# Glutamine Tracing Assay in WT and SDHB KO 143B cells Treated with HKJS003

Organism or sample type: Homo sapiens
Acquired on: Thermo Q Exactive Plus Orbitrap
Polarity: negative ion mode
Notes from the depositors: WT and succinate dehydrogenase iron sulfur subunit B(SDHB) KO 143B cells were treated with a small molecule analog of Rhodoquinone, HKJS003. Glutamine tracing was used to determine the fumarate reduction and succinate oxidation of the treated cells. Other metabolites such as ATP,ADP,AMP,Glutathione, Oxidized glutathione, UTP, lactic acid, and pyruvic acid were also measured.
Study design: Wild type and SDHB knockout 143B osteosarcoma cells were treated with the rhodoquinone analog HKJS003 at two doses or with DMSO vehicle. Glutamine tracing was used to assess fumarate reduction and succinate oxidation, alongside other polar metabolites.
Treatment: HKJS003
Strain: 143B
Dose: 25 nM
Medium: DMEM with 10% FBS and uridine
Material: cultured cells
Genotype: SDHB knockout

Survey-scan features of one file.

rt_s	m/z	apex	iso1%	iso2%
483	228.064	1.1e5	-	-
483	228.990	1.1e5	-	-
483	575.199	1.1e5	22	-
483	238.128	9.8e4	-	-
483	85.998	9.3e4	-	-
483	417.188	8.6e4	-	-
483	693.262	8.5e4	46	-
483	120.069	8.1e4	-	-
483	644.269	7.7e4	29	-
483	311.110	6.6e4	-	-
483	473.240	5.8e4	-	-
483	376.138	5.2e4	-	-
484	316.117	3.7e5	-	-
484	428.215	1.8e5	22	-
484	442.125	1.1e5	-	-
484	241.072	9.6e4	-	-
484	300.086	9.1e4	-	-
484	418.149	6.8e4	-	-
485	181.026	3.3e5	-	-
485	319.091	2.1e5	-	-
485	317.112	1.4e5	-	-
485	180.059	1.2e5	-	-
485	72.992	8.4e4	-	-
485	227.992	8.1e4	-	-
486	303.105	3.3e5	16	-
486	131.045	2.5e5	-	-
486	225.061	1.8e5	-	-
486	103.998	1.4e5	-	-
486	282.092	8.7e4	-	-
486	145.086	8.0e4	-	-
486	305.124	7.6e4	-	-
486	345.143	4.9e4	-	-
486	346.068	5.1e4	-	-
488	666.279	2.3e5	20	-
488	315.130	1.3e5	-	-
488	114.027	9.3e4	-	-
488	99.008	8.7e4	-	-
488	382.551	5.1e4	-	-
489	132.045	4.2e5	-	-
489	304.071	3.1e5	-	-
